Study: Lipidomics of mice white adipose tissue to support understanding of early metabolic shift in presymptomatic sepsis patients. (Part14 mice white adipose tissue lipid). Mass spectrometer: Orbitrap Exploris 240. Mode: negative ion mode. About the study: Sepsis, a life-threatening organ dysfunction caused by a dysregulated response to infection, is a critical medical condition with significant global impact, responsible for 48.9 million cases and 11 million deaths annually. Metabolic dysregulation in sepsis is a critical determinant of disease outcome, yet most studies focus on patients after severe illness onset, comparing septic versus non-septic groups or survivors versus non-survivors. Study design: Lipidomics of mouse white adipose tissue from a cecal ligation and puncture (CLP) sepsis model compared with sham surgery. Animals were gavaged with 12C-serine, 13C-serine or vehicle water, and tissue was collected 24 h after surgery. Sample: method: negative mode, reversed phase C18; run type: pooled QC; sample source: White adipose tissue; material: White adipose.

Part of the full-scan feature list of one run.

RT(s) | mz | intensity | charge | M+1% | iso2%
629 | 227.491 | 4.2e5 | - | - | -
630 | 1143.084 | 8.9e5 | - | - | -
630 | 951.233 | 7.6e5 | 1 | 84 | 68
630 | 242.056 | 7.1e5 | - | - | -
630 | 1165.123 | 5.9e5 | - | - | -
630 | 1070.144 | 5.9e5 | - | - | -
630 | 1121.134 | 3.8e5 | - | - | -
631 | 742.539 | 3.4e6 | - | - | -
631 | 729.177 | 1.1e6 | - | - | -
631 | 1141.086 | 5.2e5 | - | - | -
631 | 1174.150 | 4.7e5 | - | - | -
631 | 1147.197 | 4.4e5 | - | - | -
632 | 1144.084 | 7.9e5 | - | - | -
632 | 937.111 | 3.5e5 | - | - | -
633 | 1109.107 | 2.1e6 | - | - | -
633 | 951.143 | 1.0e6 | 1 | 87 | -
633 | 1140.086 | 5.4e5 | - | - | -
633 | 440.888 | 3.9e5 | - | - | -
633 | 935.112 | 5.2e5 | - | - | -
634 | 1142.085 | 9.6e5 | - | - | -
635 | 641.107 | 1.4e6 | 1 | 62 | 51
635 | 891.176 | 7.2e5 | 1 | 69 | -
635 | 505.051 | 3.4e5 | - | - | -
636 | 802.127 | 5.2e5 | - | - | -
636 | 594.123 | 3.9e5 | - | - | -
637 | 879.126 | 1.1e6 | - | - | -
637 | 1100.214 | 9.8e5 | - | - | -
637 | 881.122 | 3.5e5 | - | - | -
638 | 792.553 | 7.3e5 | 1 | 54 | -
638 | 945.183 | 3.5e5 | - | - | -
639 | 1119.136 | 1.4e6 | - | - | -
639 | 1175.172 | 4.6e5 | - | - | -
639 | 880.124 | 5.7e5 | - | - | -
640 | 1011.200 | 2.4e6 | 1 | 96 | 79
640 | 875.145 | 2.4e6 | 1 | 86 | 82
640 | 803.104 | 1.9e6 | 1 | 74 | 64
640 | 584.526 | 6.7e5 | 1 | 45 | 12
640 | 1001.172 | 3.4e5 | 1 | 96 | -
641 | 1128.174 | 7.9e5 | 1 | 59 | -
641 | 1003.168 | 3.8e5 | 1 | 70 | 83
642 | 1110.106 | 1.3e6 | 1 | 53 | -
642 | 1105.112 | 3.5e6 | - | - | -
642 | 1136.063 | 4.0e5 | 1 | 91 | -
644 | 1147.091 | 6.0e5 | 1 | 85 | 56
644 | 1138.063 | 5.2e5 | 1 | 72 | -
645 | 788.581 | 6.2e5 | - | - | -
650 | 1191.098 | 4.3e5 | 1 | 91 | 89
650 | 704.515 | 3.5e5 | - | - | -
651 | 764.581 | 4.3e5 | 1 | 52 | -
652 | 705.512 | 1.2e6 | 1 | 43 | -
653 | 743.139 | 3.6e6 | 1 | 71 | 59
653 | 891.176 | 2.4e6 | 1 | 86 | -
653 | 801.126 | 1.8e6 | 1 | 77 | -
653 | 786.369 | 7.0e5 | 1 | 50 | 77
653 | 935.111 | 6.4e5 | 1 | 83 | -
653 | 1136.131 | 6.2e5 | - | - | -
653 | 864.073 | 3.5e5 | 1 | 69 | 38
654 | 1131.133 | 2.8e6 | 1 | 105 | 109
654 | 818.591 | 5.6e5 | 1 | 55 | 15
654 | 878.215 | 4.4e5 | - | - | -
654 | 872.497 | 4.1e5 | - | - | -
654 | 879.212 | 4.0e5 | - | - | -
655 | 206.973 | 2.0e6 | - | - | -
655 | 810.526 | 6.4e5 | 1 | 47 | 15
655 | 777.473 | 6.1e5 | 1 | 48 | 13
655 | 780.336 | 4.3e5 | 1 | 39 | 20
655 | 1013.086 | 3.6e5 | 1 | 72 | 88
655 | 1137.133 | 3.4e5 | 1 | 45 | -
655 | 1135.131 | 1.3e6 | - | - | -
655 | 776.340 | 1.2e6 | 1 | 45 | 97
655 | 1199.120 | 5.4e5 | 1 | 95 | 104
655 | 937.110 | 5.2e5 | - | - | -
655 | 1176.178 | 5.2e5 | 1 | 101 | 70
656 | 856.607 | 6.3e5 | 1 | 48 | 21
656 | 256.955 | 3.3e5 | - | - | -
657 | 210.950 | 3.9e5 | - | - | -
657 | 221.025 | 3.4e5 | - | - | -
657 | 877.214 | 5.4e5 | - | - | -
657 | 1065.135 | 3.4e5 | 1 | 53 | 34
658 | 750.544 | 2.5e6 | 1 | 49 | 13
658 | 1139.154 | 1.1e6 | 1 | 96 | 94
659 | 1061.138 | 5.9e5 | 1 | 92 | -
660 | 1089.161 | 7.4e5 | 1 | 82 | 55
660 | 1063.136 | 6.9e5 | 1 | 69 | -
661 | 774.544 | 1.7e6 | 1 | 55 | 15
661 | 1160.055 | 4.3e5 | 1 | 111 | -
667 | 1142.085 | 3.5e5 | - | - | -
668 | 983.205 | 7.6e5 | 1 | 93 | 88
670 | 1197.032 | 8.0e5 | - | - | -
670 | 1187.135 | 4.9e5 | 1 | 92 | 87
670 | 1206.061 | 4.9e5 | 1 | 112 | -
671 | 1188.003 | 3.4e5 | 1 | 87 | -
672 | 1198.030 | 1.2e6 | 1 | 78 | -
672 | 1196.031 | 8.0e5 | - | - | -
677 | 1074.167 | 1.4e6 | - | - | -
680 | 1071.169 | 2.4e6 | 1 | 92 | 91
680 | 1007.105 | 9.7e5 | 1 | 75 | -
680 | 1080.142 | 4.2e5 | - | - | -
681 | 1075.166 | 8.1e5 | 1 | 50 | -
681 | 1013.131 | 4.2e5 | - | - | -
682 | 789.144 | 4.4e5 | 1 | 70 | 50
682 | 1082.132 | 4.2e5 | 1 | 68 | -
682 | 1070.114 | 4.0e5 | - | - | -
683 | 986.049 | 3.1e6 | 1 | 81 | -
683 | 996.077 | 2.8e6 | 1 | 87 | 98
683 | 977.153 | 2.2e6 | 1 | 82 | 71
683 | 861.183 | 1.1e6 | 1 | 77 | 68
683 | 978.018 | 9.4e5 | 1 | 66 | -
683 | 1010.130 | 7.2e5 | 1 | 90 | 95
683 | 1081.141 | 4.2e5 | - | - | -
683 | 981.016 | 3.5e5 | 1 | 68 | 32
684 | 1006.105 | 1.0e6 | - | - | -
684 | 817.179 | 5.8e5 | 1 | 56 | 28
684 | 977.020 | 4.6e5 | - | - | -
684 | 1072.101 | 3.9e5 | - | - | -
684 | 1002.096 | 3.6e5 | 1 | 74 | 62
684 | 1009.105 | 3.5e5 | - | - | -
684 | 1020.153 | 3.4e5 | - | - | -
686 | 815.178 | 9.9e5 | 1 | 68 | -
686 | 980.016 | 6.3e5 | - | - | -
686 | 864.183 | 4.1e5 | 1 | 54 | -
686 | 949.159 | 5.6e5 | 1 | 83 | 78
686 | 976.020 | 5.5e5 | - | - | -
699 | 215.868 | 3.7e5 | - | - | -
699 | 1139.154 | 5.3e5 | - | - | -
699 | 844.607 | 5.0e5 | - | - | -
700 | 1071.168 | 5.6e5 | - | - | -
700 | 1141.152 | 4.9e5 | - | - | -
700 | 1162.055 | 4.6e5 | 1 | 76 | 49
700 | 1152.026 | 4.4e5 | 1 | 91 | -
700 | 1160.055 | 3.7e5 | 1 | 89 | -
701 | 1063.136 | 4.1e5 | 1 | 70 | 49
701 | 1132.135 | 4.5e5 | - | - | -
701 | 768.515 | 3.5e5 | 1 | 46 | -
702 | 955.121 | 6.9e5 | 1 | 62 | -
702 | 1140.155 | 5.0e5 | - | - | -
703 | 1133.133 | 4.8e5 | - | - | -
703 | 1131.131 | 4.7e5 | - | - | -
705 | 953.121 | 8.6e5 | 1 | 92 | -
705 | 1030.157 | 8.3e5 | - | - | -
706 | 768.555 | 5.0e5 | - | - | -
706 | 1208.058 | 4.7e5 | 1 | 70 | 51
706 | 221.842 | 4.2e5 | - | - | -
706 | 1206.058 | 3.9e5 | - | - | -
707 | 1196.031 | 5.7e5 | 1 | 98 | -
707 | 1188.136 | 3.3e5 | 1 | 100 | 67
707 | 1198.029 | 8.7e5 | 1 | 85 | 66
707 | 219.845 | 6.4e5 | - | - | -
707 | 1073.166 | 5.3e5 | - | - | -
707 | 1031.157 | 4.0e5 | - | - | -
708 | 1029.158 | 1.8e6 | - | - | -
709 | 1207.059 | 4.0e5 | - | - | -
709 | 1187.136 | 3.5e5 | - | - | -
711 | 1072.168 | 5.7e5 | - | - | -
711 | 207.837 | 4.4e5 | - | - | -
712 | 1161.219 | 4.4e5 | - | - | -
713 | 1153.186 | 3.8e5 | 1 | 74 | 57
713 | 1229.204 | 5.1e5 | 1 | 105 | -
713 | 818.531 | 4.3e5 | 1 | 50 | -
713 | 1242.075 | 3.6e5 | 1 | 78 | 65
714 | 1115.212 | 7.5e5 | 1 | 106 | 107
714 | 1162.218 | 4.2e5 | 1 | 115 | 75
714 | 1252.104 | 4.1e5 | - | - | -
717 | 1057.224 | 8.1e5 | 1 | 103 | 107
717 | 817.157 | 3.9e5 | 1 | 70 | 57
717 | 1093.202 | 3.4e5 | 1 | 99 | -
717 | 803.628 | 8.2e5 | 1 | 53 | -
717 | 1146.101 | 4.4e5 | - | - | -
717 | 1171.217 | 3.9e5 | 1 | 98 | 92
717 | 1149.108 | 3.6e5 | - | - | -
720 | 726.544 | 5.9e5 | 1 | 46 | 13
720 | 1148.105 | 4.5e5 | - | - | -
722 | 1113.127 | 5.4e5 | - | - | -
722 | 1141.062 | 7.1e5 | - | - | -
722 | 1083.192 | 5.0e5 | 1 | 54 | -
722 | 776.559 | 3.9e5 | 1 | 48 | -
723 | 965.195 | 3.3e6 | 1 | 92 | 83
723 | 1001.171 | 1.6e6 | - | - | -
723 | 1127.169 | 1.3e6 | 1 | 95 | 92
723 | 1004.170 | 1.3e6 | - | - | -
723 | 803.104 | 6.1e5 | 1 | 75 | 60
723 | 1099.176 | 4.1e5 | 1 | 92 | 97
724 | 1102.087 | 2.6e6 | 1 | 67 | 49
724 | 1100.089 | 2.2e6 | 1 | 99 | -
724 | 1028.185 | 1.7e6 | 1 | 96 | 101
724 | 1110.121 | 1.1e6 | 1 | 92 | 84
724 | 1138.063 | 2.0e6 | 1 | 77 | 62
724 | 1079.188 | 1.9e6 | 1 | 87 | 90
724 | 1092.058 | 1.7e6 | 1 | 82 | 67
724 | 1090.060 | 1.1e6 | 1 | 100 | -
724 | 1128.036 | 9.5e5 | 1 | 67 | 65
724 | 1126.035 | 5.3e5 | 1 | 91 | -
724 | 1142.058 | 4.7e5 | 1 | 51 | -
725 | 893.155 | 2.3e6 | 1 | 85 | 78
725 | 1003.170 | 1.6e6 | - | - | -
725 | 1002.172 | 1.4e6 | - | - | -
725 | 1136.065 | 1.3e6 | 1 | 98 | -
725 | 876.145 | 8.2e5 | 1 | 89 | 52
726 | 875.144 | 9.1e5 | - | - | -
726 | 1005.168 | 8.3e5 | 1 | 49 | 22
726 | 806.591 | 9.0e5 | 1 | 42 | 14
727 | 1131.030 | 3.8e5 | - | - | -
728 | 1070.110 | 5.2e5 | 1 | 70 | 90
729 | 1062.066 | 4.1e5 | 1 | 76 | 58
732 | 1199.029 | 5.8e5 | 1 | 93 | 51
732 | 1196.030 | 5.3e5 | 1 | 90 | -
732 | 1208.057 | 4.4e5 | 1 | 77 | 58
732 | 1206.057 | 3.4e5 | 1 | 95 | -
732 | 1029.156 | 1.7e6 | - | - | -
733 | 1198.028 | 7.4e5 | - | - | -
734 | 1030.159 | 7.4e5 | - | - | -
735 | 1153.187 | 5.5e5 | 1 | 78 | 58
735 | 1115.212 | 8.3e5 | 1 | 109 | 105
735 | 1243.075 | 7.4e5 | 1 | 83 | 53
736 | 1250.106 | 5.0e5 | 1 | 104 | -
736 | 1151.188 | 3.7e5 | 1 | 109 | -
737 | 1161.218 | 8.7e5 | 1 | 101 | -
737 | 205.840 | 4.3e5 | - | - | -
737 | 1179.201 | 3.7e5 | 1 | 101 | 62
737 | 1242.075 | 7.9e5 | - | - | -
737 | 1229.204 | 5.6e5 | 1 | 115 | -
737 | 1240.076 | 4.8e5 | 1 | 117 | -
741 | 726.325 | 3.6e5 | 1 | 45 | 91
747 | 1044.126 | 3.4e6 | 1 | 82 | -
748 | 1104.142 | 4.0e5 | 1 | 97 | -
749 | 1055.156 | 3.0e6 | - | - | -
749 | 726.544 | 7.0e5 | 1 | 43 | 14
749 | 856.662 | 5.4e5 | 1 | 28 | -
749 | 1060.156 | 3.7e5 | - | - | -
749 | 1056.154 | 3.6e6 | 1 | 65 | 45
749 | 1064.187 | 1.9e6 | 1 | 86 | 80
751 | 900.594 | 6.2e5 | 1 | 56 | 19
751 | 855.659 | 9.3e5 | - | - | -
751 | 963.269 | 8.0e5 | 1 | 89 | 69
751 | 1131.132 | 6.4e5 | 1 | 96 | 97
751 | 1007.235 | 5.1e5 | 1 | 89 | 85
751 | 1106.136 | 4.4e5 | 1 | 66 | -
751 | 962.564 | 3.5e5 | 1 | 58 | -
752 | 1059.154 | 7.3e5 | - | - | -
752 | 1140.154 | 6.4e5 | 1 | 113 | -
752 | 1040.090 | 5.4e5 | - | - | -
752 | 1063.134 | 5.4e5 | - | - | -
752 | 935.111 | 4.1e5 | 1 | 71 | 87
752 | 1078.235 | 3.5e5 | - | - | -
753 | 1143.141 | 3.4e5 | - | - | -
754 | 829.643 | 3.7e5 | 1 | 54 | -
754 | 1054.155 | 3.6e6 | - | - | -
754 | 1061.140 | 4.7e5 | - | - | -
754 | 1051.118 | 3.4e5 | - | - | -
756 | 1036.096 | 1.9e6 | 1 | 78 | -
756 | 1034.097 | 1.3e6 | 1 | 82 | -
756 | 1041.089 | 3.3e5 | - | - | -
758 | 1052.172 | 3.5e5 | - | - | -
759 | 1062.066 | 4.3e5 | 1 | 67 | 73
759 | 1060.067 | 3.7e5 | 1 | 64 | -
760 | 1072.095 | 4.3e5 | 1 | 57 | 55
760 | 1053.167 | 4.2e5 | - | - | -
762 | 894.156 | 2.7e6 | 1 | 88 | -
762 | 922.151 | 3.3e5 | - | - | -
762 | 897.152 | 6.7e5 | 1 | 46 | -
763 | 1016.197 | 2.9e6 | - | - | -
764 | 1084.168 | 1.7e6 | - | - | -
764 | 1006.168 | 1.5e6 | 1 | 61 | 30
764 | 1031.190 | 1.6e6 | - | - | -
765 | 896.154 | 1.3e6 | - | - | -
765 | 1017.196 | 1.1e6 | 1 | 42 | 18
766 | 1090.060 | 3.4e6 | 1 | 97 | -
766 | 1085.172 | 6.8e5 | - | - | -
766 | 1024.178 | 3.7e5 | - | - | -
766 | 893.155 | 3.1e6 | - | - | -
766 | 794.570 | 9.2e5 | 1 | 53 | 16
766 | 921.149 | 3.3e5 | - | - | -
769 | 752.340 | 4.3e5 | 1 | 44 | 97
771 | 1085.132 | 3.9e5 | - | - | -
771 | 207.837 | 4.2e5 | - | - | -
771 | 215.868 | 4.0e5 | - | - | -
771 | 221.842 | 3.5e5 | - | - | -
771 | 217.865 | 3.4e5 | - | - | -
771 | 225.897 | 3.4e5 | - | - | -
773 | 219.845 | 5.7e5 | - | - | -
774 | 205.840 | 3.8e5 | - | - | -
774 | 1312.071 | 3.7e5 | - | - | -
776 | 1115.133 | 5.6e5 | 1 | 90 | 64
776 | 1136.066 | 4.0e5 | 1 | 86 | -
776 | 1124.170 | 3.3e5 | - | - | -
779 | 1106.083 | 8.2e5 | 1 | 47 | -
779 | 1138.064 | 5.4e5 | - | - | -
779 | 1110.118 | 2.8e6 | 1 | 88 | 86
779 | 1126.171 | 3.5e5 | - | - | -
779 | 1128.173 | 3.5e5 | 1 | 76 | -
781 | 1037.194 | 5.8e5 | 1 | 88 | 84
781 | 1055.091 | 5.7e5 | 1 | 76 | -
781 | 1139.065 | 4.3e5 | 1 | 81 | -
781 | 1029.192 | 3.2e6 | 1 | 102 | 69
781 | 1152.021 | 1.2e6 | 1 | 73 | 62
781 | 1006.168 | 1.1e6 | - | - | -
781 | 1150.022 | 6.8e5 | 1 | 103 | -
781 | 1057.092 | 6.4e5 | 1 | 74 | 43
782 | 1001.171 | 3.6e6 | - | - | -
782 | 1162.051 | 1.3e6 | 1 | 81 | 68
782 | 1160.053 | 1.1e6 | 1 | 91 | -
782 | 1057.224 | 4.7e5 | - | - | -
782 | 1059.223 | 4.4e5 | 1 | 75 | 39
782 | 1127.172 | 4.4e5 | - | - | -
783 | 921.150 | 3.5e5 | - | - | -
783 | 1063.137 | 2.1e6 | 1 | 78 | 48
783 | 1061.139 | 1.6e6 | 1 | 107 | -
783 | 1090.153 | 8.2e5 | 1 | 70 | 37
783 | 1170.082 | 5.3e5 | 1 | 82 | -
784 | 803.105 | 2.7e6 | - | - | -
784 | 806.103 | 9.7e5 | - | - | -
784 | 1058.224 | 4.4e5 | - | - | -
784 | 922.151 | 3.4e5 | 1 | 91 | 42
785 | 1139.153 | 3.3e6 | 1 | 98 | 102
785 | 752.340 | 1.1e6 | 1 | 32 | 93
785 | 681.512 | 1.1e6 | 1 | 37 | 11
785 | 249.978 | 5.9e5 | - | - | -
785 | 1078.163 | 5.9e5 | - | - | -
785 | 1131.262 | 4.5e5 | - | - | -
785 | 952.233 | 4.4e5 | 1 | 84 | -
785 | 898.153 | 3.8e5 | 1 | 42 | -
785 | 1102.180 | 3.7e5 | - | - | -
786 | 762.368 | 7.3e5 | 1 | 44 | 62
786 | 1151.188 | 5.8e5 | - | - | -
786 | 1100.192 | 5.8e5 | - | - | -
786 | 951.232 | 3.8e5 | - | - | -
786 | 753.473 | 3.7e5 | 1 | 48 | -
786 | 1146.093 | 1.5e6 | 1 | 101 | 77
786 | 1230.205 | 1.4e6 | 1 | 102 | -
786 | 1193.094 | 9.8e5 | 1 | 65 | 38
786 | 1191.095 | 8.1e5 | 1 | 96 | -
786 | 1233.199 | 6.5e5 | 1 | 50 | -
786 | 235.926 | 5.9e5 | - | - | -
786 | 1122.206 | 4.4e5 | - | - | -
786 | 1026.243 | 4.3e5 | - | - | -
786 | 1182.202 | 3.6e5 | 1 | 72 | -
786 | 1353.132 | 3.4e5 | - | - | -
787 | 1235.143 | 2.7e6 | 1 | 110 | -
787 | 1289.171 | 8.1e5 | 1 | 104 | 98
787 | 1219.135 | 7.8e5 | - | - | -
787 | 1088.219 | 6.1e5 | - | - | -
787 | 1057.043 | 4.0e5 | - | - | -
787 | 461.115 | 3.6e5 | - | - | -
788 | 683.172 | 1.3e6 | 1 | 58 | 50
788 | 1041.194 | 5.0e5 | 1 | 67 | -
788 | 1211.156 | 4.8e5 | 1 | 111 | -
788 | 1180.125 | 2.9e6 | 1 | 95 | 83
788 | 1145.092 | 1.4e6 | - | - | -
788 | 1149.093 | 8.3e5 | - | - | -
788 | 1225.181 | 7.9e5 | 1 | 58 | 31
789 | 1132.135 | 7.9e5 | - | - | -
789 | 325.184 | 7.3e5 | - | - | -
790 | 1125.269 | 3.3e6 | - | - | -
790 | 1239.144 | 1.9e6 | 1 | 80 | -
790 | 877.212 | 1.8e6 | - | - | -
790 | 1133.243 | 1.3e6 | 1 | 70 | -
790 | 304.914 | 1.2e6 | - | - | -
790 | 227.494 | 1.1e6 | - | - | -
790 | 242.943 | 7.0e5 | - | - | -
790 | 298.047 | 3.5e6 | - | - | -
790 | 299.044 | 2.5e6 | - | - | -
790 | 1183.122 | 2.1e6 | 1 | 54 | -
790 | 1097.203 | 2.0e6 | 1 | 103 | -
790 | 878.213 | 2.0e6 | - | - | -
790 | 1165.213 | 1.9e6 | - | - | -
790 | 1218.110 | 1.4e6 | 1 | 67 | -
790 | 1144.160 | 1.4e6 | 1 | 104 | -
790 | 1216.102 | 1.2e6 | 1 | 95 | -
790 | 274.822 | 1.1e6 | - | - | -
790 | 275.314 | 7.7e5 | - | - | -
791 | 879.213 | 2.3e6 | 1 | 37 | -
791 | 803.196 | 2.3e6 | 1 | 72 | 62
791 | 1154.192 | 2.3e6 | 1 | 96 | 49
791 | 981.118 | 2.2e6 | - | - | -
791 | 201.071 | 1.8e6 | - | - | -
791 | 1043.180 | 1.2e6 | 1 | 75 | -
791 | 275.322 | 1.0e6 | - | - | -
791 | 227.492 | 1.0e6 | - | - | -
791 | 275.072 | 9.4e5 | - | - | -
791 | 729.177 | 8.1e5 | - | - | -
791 | 311.169 | 6.1e5 | - | - | -
792 | 982.117 | 2.6e6 | 1 | 89 | 51
792 | 203.074 | 2.5e6 | - | - | -
792 | 1282.149 | 1.0e6 | 1 | 115 | 64
792 | 891.176 | 9.0e5 | - | - | -
792 | 1046.173 | 6.7e5 | - | - | -
792 | 953.121 | 3.3e6 | 1 | 89 | 100
792 | 812.542 | 2.2e6 | 1 | 39 | -
792 | 922.151 | 1.2e6 | - | - | -
792 | 921.148 | 1.1e6 | - | - | -
792 | 898.152 | 1.1e6 | - | - | -
793 | 923.149 | 1.2e6 | - | - | -
794 | 1198.188 | 2.6e6 | 1 | 117 | 105
794 | 1226.180 | 9.8e5 | - | - | -
794 | 1148.094 | 8.2e5 | - | - | -
794 | 1015.089 | 4.8e5 | - | - | -
794 | 1190.233 | 3.9e5 | - | - | -
794 | 1221.186 | 2.8e6 | 1 | 102 | 108
794 | 1188.159 | 2.7e6 | 1 | 111 | -
794 | 952.157 | 1.1e6 | - | - | -
